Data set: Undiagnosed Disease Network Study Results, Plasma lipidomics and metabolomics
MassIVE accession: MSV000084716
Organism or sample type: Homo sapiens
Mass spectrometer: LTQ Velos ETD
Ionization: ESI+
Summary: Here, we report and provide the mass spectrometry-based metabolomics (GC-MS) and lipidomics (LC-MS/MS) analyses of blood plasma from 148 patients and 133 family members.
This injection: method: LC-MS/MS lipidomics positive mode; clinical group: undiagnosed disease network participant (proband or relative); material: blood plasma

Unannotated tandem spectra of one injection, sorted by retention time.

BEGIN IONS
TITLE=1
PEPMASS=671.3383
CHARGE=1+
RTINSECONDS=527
181.026 248
182.030 43
189.032 44
227.047 29
245.094 70
246.097 40
283.110 100
284.113 84
313.120 242
314.124 230
315.126 60
339.171 21
340.176 31
354.192 21
369.183 638
370.187 892
371.189 300
384.203 30
502.149 38
557.208 147
558.210 539
559.213 301
613.268 120
614.273 999
615.277 708
671.340 426
END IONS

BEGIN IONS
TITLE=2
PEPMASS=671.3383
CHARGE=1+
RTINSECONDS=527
369.199 44
370.221 58
558.220 58
559.222 23
613.453 144
614.342 999
615.214 359
END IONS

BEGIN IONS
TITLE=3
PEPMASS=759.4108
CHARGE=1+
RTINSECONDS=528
127.016 68
184.074 462
185.076 37
189.032 38
197.055 34
227.068 342
241.062 99
245.094 167
283.263 32
286.927 21
301.155 38
363.172 63
371.195 53
376.272 22
401.209 999
419.233 23
485.673 23
575.349 219
615.272 31
616.276 33
645.296 26
691.312 70
701.358 223
END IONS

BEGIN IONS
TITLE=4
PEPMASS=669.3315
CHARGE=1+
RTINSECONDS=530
181.026 178
189.031 31
227.047 28
245.094 79
283.110 111
313.120 299
339.173 30
353.188 27
369.183 999
383.199 35
501.145 40
557.208 541
613.270 912
669.333 410
END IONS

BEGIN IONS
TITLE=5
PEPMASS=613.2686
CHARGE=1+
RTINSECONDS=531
181.026 80
189.031 48
227.047 56
239.047 23
241.063 22
245.094 87
257.058 22
283.110 134
297.125 27
313.120 999
327.136 28
369.183 320
501.144 80
557.207 811
613.270 380
END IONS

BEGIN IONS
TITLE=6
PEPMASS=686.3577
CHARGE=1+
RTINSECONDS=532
192.000 27
309.257 31
328.788 28
350.221 37
357.235 39
430.168 33
431.017 31
438.326 34
455.436 33
458.079 31
473.193 34
561.344 34
571.477 51
573.344 34
601.234 46
602.285 60
603.623 59
605.087 27
613.473 28
623.173 42
626.534 84
628.562 170
651.535 78
654.633 47
667.390 61
668.519 206
669.429 999
671.108 59
END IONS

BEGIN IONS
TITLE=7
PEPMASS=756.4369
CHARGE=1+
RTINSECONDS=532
181.026 52
184.073 30
195.042 30
245.095 32
283.110 59
313.120 168
369.182 500
383.198 21
557.206 416
613.269 999
669.332 660
END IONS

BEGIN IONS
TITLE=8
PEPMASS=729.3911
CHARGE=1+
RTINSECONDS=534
412.955 60
425.079 56
507.259 33
509.939 33
557.415 53
563.205 43
581.125 35
583.288 40
601.459 41
613.296 153
614.227 126
631.258 69
641.425 38
643.639 162
644.435 109
645.047 50
665.471 37
666.281 80
668.734 83
669.375 228
670.260 999
671.226 792
685.452 35
693.421 62
710.824 38
711.617 297
712.436 136
714.369 58
END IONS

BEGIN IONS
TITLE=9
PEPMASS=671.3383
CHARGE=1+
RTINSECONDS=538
181.026 158
182.030 48
189.032 30
195.042 30
227.047 21
245.094 48
246.099 32
283.110 72
284.113 57
285.116 28
313.120 154
314.124 167
315.125 70
369.183 410
370.186 629
371.189 420
384.203 25
502.142 22
557.206 60
558.210 300
559.212 441
613.262 34
614.272 411
615.276 999
671.338 520
END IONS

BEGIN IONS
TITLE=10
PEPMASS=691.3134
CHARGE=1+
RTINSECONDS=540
184.074 174
185.077 12
691.313 999
END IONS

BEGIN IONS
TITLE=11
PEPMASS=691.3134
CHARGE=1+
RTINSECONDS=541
184.017 212
184.961 25
434.231 7
546.394 50
547.258 9
553.536 17
562.682 50
563.304 23
592.555 27
593.618 13
603.398 8
606.195 9
616.525 8
618.546 7
631.361 57
632.865 22
633.558 18
635.043 17
636.344 7
645.476 9
647.436 7
655.321 8
659.397 10
661.395 9
672.760 33
673.480 78
674.485 30
691.319 999
END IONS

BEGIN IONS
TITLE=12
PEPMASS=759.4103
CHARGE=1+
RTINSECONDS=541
104.107 51
150.050 22
184.074 999
185.077 39
189.032 45
196.076 22
227.067 37
241.063 64
245.094 100
283.262 44
289.131 22
333.927 22
342.021 23
371.203 25
401.209 716
683.728 24
701.359 139
END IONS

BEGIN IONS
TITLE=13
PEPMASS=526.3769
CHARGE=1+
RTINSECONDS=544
183.969 382
184.957 125
185.974 62
506.311 35
507.289 876
508.265 999
END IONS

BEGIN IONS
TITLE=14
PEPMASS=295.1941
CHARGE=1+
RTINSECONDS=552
138.841 59
140.112 65
141.171 54
149.182 58
154.143 54
165.048 64
171.197 77
180.196 277
181.078 90
182.213 78
195.207 155
196.212 57
206.897 167
209.143 63
211.261 57
221.156 80
234.223 79
235.127 147
237.184 103
239.162 48
249.163 123
253.295 80
259.262 118
263.268 153
267.218 62
276.009 96
277.253 999
278.149 85
END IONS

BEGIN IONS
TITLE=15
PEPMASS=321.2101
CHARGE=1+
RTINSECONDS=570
88.992 109
111.082 47
133.135 28
167.174 36
176.123 30
177.175 103
183.004 73
189.159 44
199.202 32
207.172 77
209.158 58
224.273 40
231.176 54
239.269 39
243.254 62
246.252 87
258.714 25
261.315 109
263.295 79
268.204 25
275.182 23
277.165 101
279.331 67
285.293 66
291.707 86
293.356 33
303.273 999
304.303 235
END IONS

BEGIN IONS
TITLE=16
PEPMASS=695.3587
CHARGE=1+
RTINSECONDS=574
267.055 80
311.101 67
321.197 65
341.108 109
365.132 106
385.136 64
413.162 599
417.173 112
457.170 332
479.126 72
507.257 83
540.857 95
563.289 85
583.528 67
605.387 63
607.413 130
609.840 69
619.339 75
621.399 191
635.462 248
637.386 270
645.866 63
659.346 242
663.185 116
676.793 130
677.444 836
678.292 317
695.365 999
END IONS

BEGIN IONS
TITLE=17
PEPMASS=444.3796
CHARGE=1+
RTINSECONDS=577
99.095 119
140.118 81
163.933 81
164.919 68
186.023 69
211.057 80
257.232 67
284.043 82
311.290 72
317.140 92
322.360 67
327.279 69
356.018 119
357.106 137
358.882 352
368.347 71
384.091 297
385.192 76
386.226 475
398.425 64
401.411 110
409.271 86
410.347 86
414.010 84
425.381 89
426.184 841
427.267 999
434.874 113
END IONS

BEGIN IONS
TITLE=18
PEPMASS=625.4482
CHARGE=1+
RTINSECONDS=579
181.051 60
257.002 55
295.196 146
369.245 182
387.424 53
431.397 110
432.330 999
437.309 55
483.724 52
487.470 60
532.188 51
537.391 74
540.139 79
541.120 131
543.266 90
549.401 60
551.249 114
562.276 83
565.250 298
566.019 57
566.928 127
567.532 280
593.337 78
602.466 102
606.025 85
607.330 323
608.465 257
616.565 107
END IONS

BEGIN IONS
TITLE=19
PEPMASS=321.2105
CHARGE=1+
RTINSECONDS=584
134.056 66
136.100 69
151.106 90
157.076 55
160.960 98
163.079 119
165.058 70
171.035 71
191.070 74
192.810 202
195.097 296
207.129 71
209.137 91
212.085 64
217.103 115
224.088 114
233.126 65
247.060 71
260.926 107
262.057 181
263.139 161
264.155 56
276.979 64
278.885 86
293.120 137
303.096 999
304.139 288
321.210 587
END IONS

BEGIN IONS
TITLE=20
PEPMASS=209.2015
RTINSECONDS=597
68.013 44
83.106 37
100.069 249
107.091 61
109.099 46
110.104 54
125.111 28
133.119 96
135.001 49
136.866 22
139.078 121
149.029 404
149.993 141
151.090 91
152.097 113
153.105 121
167.006 344
168.038 67
181.131 129
182.236 199
189.803 35
191.079 999
191.993 82
END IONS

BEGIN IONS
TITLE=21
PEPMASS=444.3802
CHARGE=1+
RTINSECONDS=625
183.172 90
250.193 109
250.864 84
294.230 60
296.288 104
307.284 135
310.359 210
324.262 73
331.199 56
341.086 107
356.068 61
359.041 466
370.403 120
384.282 263
385.079 196
386.088 451
388.117 60
402.311 87
403.045 80
407.486 74
410.253 64
412.382 91
426.351 777
427.276 999
429.190 151
433.068 55
435.352 67
436.014 91
END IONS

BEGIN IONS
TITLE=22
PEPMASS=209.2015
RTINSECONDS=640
107.069 35
109.073 33
110.106 77
121.116 43
123.021 39
125.106 49
135.080 81
135.985 26
137.099 28
138.110 61
139.116 108
147.049 52
148.977 999
151.093 172
151.967 27
153.037 172
163.859 51
166.090 41
167.013 721
169.919 37
177.206 28
179.017 26
190.964 862
191.873 274
END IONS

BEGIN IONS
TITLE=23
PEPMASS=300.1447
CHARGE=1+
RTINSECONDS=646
84.088 65
86.086 71
111.113 69
113.926 70
130.061 112
136.997 101
138.093 73
141.065 65
150.174 65
169.037 70
186.104 78
195.129 112
198.089 62
215.161 62
237.057 73
239.967 189
240.967 342
243.049 121
252.174 90
256.188 111
258.144 286
264.271 153
265.208 203
268.203 150
269.897 246
272.294 209
282.200 971
283.176 999
END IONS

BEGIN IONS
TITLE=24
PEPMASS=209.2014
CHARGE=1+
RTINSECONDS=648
83.108 23
95.050 30
100.078 58
113.068 27
121.045 25
123.077 21
139.968 27
149.091 466
151.124 49
167.147 281
167.989 29
176.906 42
181.069 69
182.147 208
191.086 999
END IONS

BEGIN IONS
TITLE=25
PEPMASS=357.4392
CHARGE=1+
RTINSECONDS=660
122.949 139
136.931 361
137.952 122
193.127 163
197.030 564
199.033 165
209.017 546
211.025 139
223.183 147
225.083 192
227.088 118
246.292 127
265.135 292
267.104 143
268.938 525
275.095 131
278.993 160
283.106 999
296.287 179
297.142 361
298.078 132
299.169 162
311.274 219
313.303 172
315.178 217
325.179 144
339.177 779
339.950 434
END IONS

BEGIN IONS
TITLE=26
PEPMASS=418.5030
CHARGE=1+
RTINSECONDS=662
357.438 91
357.779 23
358.351 31
358.369 20
376.456 999
377.459 951
END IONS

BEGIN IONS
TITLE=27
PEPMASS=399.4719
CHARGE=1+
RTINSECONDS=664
123.019 21
128.999 29
199.003 159
209.113 28
255.247 101
273.139 22
296.236 68
299.131 880
300.082 56
311.240 172
325.244 26
339.223 36
341.251 74
353.247 33
357.376 22
358.432 999
367.303 24
376.359 69
381.345 168
382.179 42
END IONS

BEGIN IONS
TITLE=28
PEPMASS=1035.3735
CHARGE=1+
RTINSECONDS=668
1034.369 634
1034.723 8
1034.816 11
1034.921 11
1035.023 9
1035.373 999
1035.729 7
1035.826 8
END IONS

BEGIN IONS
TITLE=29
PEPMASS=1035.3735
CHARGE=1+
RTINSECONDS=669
1034.424 653
1035.345 999
END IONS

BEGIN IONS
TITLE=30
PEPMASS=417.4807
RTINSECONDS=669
357.440 666
358.269 22
358.290 25
358.309 23
358.331 34
358.350 30
358.371 30
375.450 124
376.456 999
377.458 26
417.482 608
END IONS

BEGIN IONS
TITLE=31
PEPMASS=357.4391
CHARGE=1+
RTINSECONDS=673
356.182 26
356.433 128
357.148 84
357.286 7
357.369 5
357.439 999
END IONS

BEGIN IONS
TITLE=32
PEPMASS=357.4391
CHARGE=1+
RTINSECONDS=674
123.094 62
137.002 366
166.977 64
195.079 78
197.067 248
209.021 699
229.252 85
242.100 60
251.063 110
265.091 157
267.220 223
269.112 346
270.188 77
271.251 62
272.200 66
280.116 70
283.177 639
293.164 110
296.289 128
297.138 257
298.276 115
299.165 105
313.059 97
321.226 95
331.346 75
335.206 64
339.274 999
340.212 126
END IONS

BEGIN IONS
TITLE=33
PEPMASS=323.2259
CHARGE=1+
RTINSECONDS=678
123.032 62
152.111 55
165.158 61
168.137 116
169.107 86
171.197 72
175.124 46
183.190 81
195.096 55
209.152 138
210.033 39
221.178 55
223.236 87
225.147 98
226.160 64
229.181 41
235.202 63
237.263 81
250.985 76
263.134 115
265.110 56
277.327 85
281.074 161
287.255 115
291.059 64
295.084 78
305.148 999
306.182 55
END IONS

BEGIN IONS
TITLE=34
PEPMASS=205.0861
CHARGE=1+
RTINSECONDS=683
163.111 201
205.087 999
END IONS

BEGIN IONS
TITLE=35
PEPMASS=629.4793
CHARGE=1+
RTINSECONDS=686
198.226 111
345.084 106
377.156 116
415.190 333
416.279 270
491.316 161
535.399 173
552.811 152
566.292 160
569.295 415
571.415 379
583.807 111
597.405 196
610.371 247
611.441 999
612.505 313
614.222 119
620.800 153
END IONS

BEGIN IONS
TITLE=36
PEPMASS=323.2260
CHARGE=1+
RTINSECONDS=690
111.111 61
137.090 54
165.034 59
168.173 101
175.128 96
180.860 84
182.079 63
191.057 81
195.051 89
197.147 56
209.120 178
223.175 230
223.964 57
227.246 59
236.140 91
249.253 75
251.216 54
263.258 408
265.257 194
267.141 65
277.238 184
279.177 81
287.316 69
291.215 160
295.265 91
304.051 107
305.139 999
306.376 221
END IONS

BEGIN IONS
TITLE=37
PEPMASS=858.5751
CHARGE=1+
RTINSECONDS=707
208.165 90
227.015 170
241.135 108
374.265 98
391.194 108
500.130 153
545.360 92
658.674 137
688.481 107
744.504 118
746.286 108
760.371 90
773.238 497
784.877 103
795.977 216
798.385 436
799.311 386
801.575 242
802.383 999
814.134 241
815.139 120
823.525 179
825.872 97
828.268 342
839.452 148
840.539 365
841.314 114
841.954 235
END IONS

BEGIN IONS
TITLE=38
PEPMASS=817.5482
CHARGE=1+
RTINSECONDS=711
219.114 95
574.780 29
576.117 971
632.123 999
688.255 136
800.567 80
END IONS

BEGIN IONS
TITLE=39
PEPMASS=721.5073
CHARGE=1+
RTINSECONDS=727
184.037 173
466.052 182
559.783 167
562.613 172
601.481 268
620.359 252
627.350 202
636.185 725
637.120 432
640.273 191
645.550 177
658.152 266
659.159 213
661.305 579
662.247 320
663.487 492
664.501 217
668.783 322
677.002 240
678.767 318
683.321 176
684.539 321
689.313 313
691.872 232
703.433 999
704.340 550
705.573 361
711.966 310
END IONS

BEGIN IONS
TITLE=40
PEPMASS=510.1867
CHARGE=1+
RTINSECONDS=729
237.068 196
237.985 59
239.044 144
313.141 32
380.275 24
421.106 20
425.035 29
437.101 22
450.078 179
451.290 47
452.430 58
460.075 56
461.084 999
474.378 28
475.353 33
491.339 112
492.417 294
493.383 191
501.770 34
END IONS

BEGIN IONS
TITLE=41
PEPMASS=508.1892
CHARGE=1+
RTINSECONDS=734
109.872 43
121.880 40
126.994 42
191.991 41
237.079 999
308.218 40
371.162 122
490.940 56
END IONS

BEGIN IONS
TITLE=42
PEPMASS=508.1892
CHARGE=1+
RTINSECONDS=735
167.091 51
167.890 78
179.928 48
195.172 48
236.227 88
237.152 376
350.354 44
368.890 43
371.222 87
395.745 43
411.084 93
419.460 75
424.012 87
432.296 85
445.168 43
448.277 269
449.361 99
450.322 142
459.147 858
472.475 108
473.290 80
489.383 430
490.427 999
491.375 254
496.356 66
497.369 240
499.305 254
499.947 82
END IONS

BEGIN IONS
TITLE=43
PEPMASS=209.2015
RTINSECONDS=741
59.062 34
73.029 53
100.112 286
108.942 40
111.024 89
113.012 23
121.081 156
126.131 40
133.075 47
136.986 153
139.013 236
148.907 999
151.007 74
151.959 39
152.985 22
165.181 51
166.914 690
176.965 101
180.914 152
182.163 563
191.067 917
192.083 86
END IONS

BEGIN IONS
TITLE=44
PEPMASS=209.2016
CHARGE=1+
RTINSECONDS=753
94.974 28
99.125 99
100.051 36
112.993 50
120.929 73
123.156 27
136.159 48
146.978 120
149.020 999
152.992 271
166.885 346
168.064 48
180.992 32
182.147 179
191.160 883
191.885 51
END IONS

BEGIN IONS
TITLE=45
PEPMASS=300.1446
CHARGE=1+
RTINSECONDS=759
88.082 36
105.979 42
137.051 25
137.851 27
155.163 26
158.115 79
159.180 44
160.183 146
172.126 82
176.068 27
196.936 70
212.114 168
219.016 44
223.930 55
225.095 45
240.237 119
240.924 319
244.855 42
250.115 24
255.183 48
263.268 46
267.935 108
269.242 58
271.274 70
272.201 156
282.256 999
283.102 929
283.729 109
END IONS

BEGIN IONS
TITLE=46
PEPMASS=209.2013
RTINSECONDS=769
81.000 33
121.100 80
123.855 23
127.096 65
137.079 22
138.014 73
139.152 363
149.021 747
153.086 67
163.160 43
167.043 452
168.092 22
181.056 31
182.135 92
190.990 999
192.029 29
END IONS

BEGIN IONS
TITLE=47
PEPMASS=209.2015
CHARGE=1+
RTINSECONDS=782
69.091 24
109.086 24
110.005 44
113.083 61
127.098 60
135.121 64
139.091 180
149.016 702
151.173 66
153.127 79
163.204 86
166.173 24
167.111 396
168.016 34
181.095 37
182.156 260
191.174 999
192.206 34
193.032 29
END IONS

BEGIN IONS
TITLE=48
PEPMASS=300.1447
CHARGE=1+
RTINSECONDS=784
84.957 37
97.986 55
101.042 193
117.097 36
120.936 38
151.127 40
157.052 46
158.101 32
168.930 121
170.141 61
172.147 68
181.051 48
199.896 73
209.142 59
212.093 48
222.763 43
226.187 86
240.212 150
241.038 168
241.910 68
254.192 158
258.988 63
268.121 137
272.158 145
278.133 91
281.142 146
282.194 999
283.219 980
END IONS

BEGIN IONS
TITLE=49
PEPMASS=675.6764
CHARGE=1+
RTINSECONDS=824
95.085 38
97.102 38
125.000 42
149.132 38
162.958 34
184.074 999
185.077 273
186.078 119
201.820 32
303.305 76
316.749 36
321.314 124
338.343 349
404.077 34
465.079 39
487.392 32
524.043 34
563.211 65
578.594 42
637.518 43
668.898 35
END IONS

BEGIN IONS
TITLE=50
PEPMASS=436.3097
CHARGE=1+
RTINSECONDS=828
98.975 41
376.289 999
394.300 147
436.310 864
END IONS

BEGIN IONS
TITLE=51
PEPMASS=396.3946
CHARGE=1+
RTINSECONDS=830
123.157 89
161.184 57
180.157 83
227.114 114
228.138 72
258.192 57
280.255 74
281.331 65
284.060 79
297.911 182
308.231 95
309.350 305
312.246 153
332.351 69
336.162 205
337.160 516
338.372 117
350.325 75
351.361 65
353.371 61
354.392 143
360.338 100
364.436 75
365.279 90
370.148 102
376.123 114
378.407 999
379.283 616
END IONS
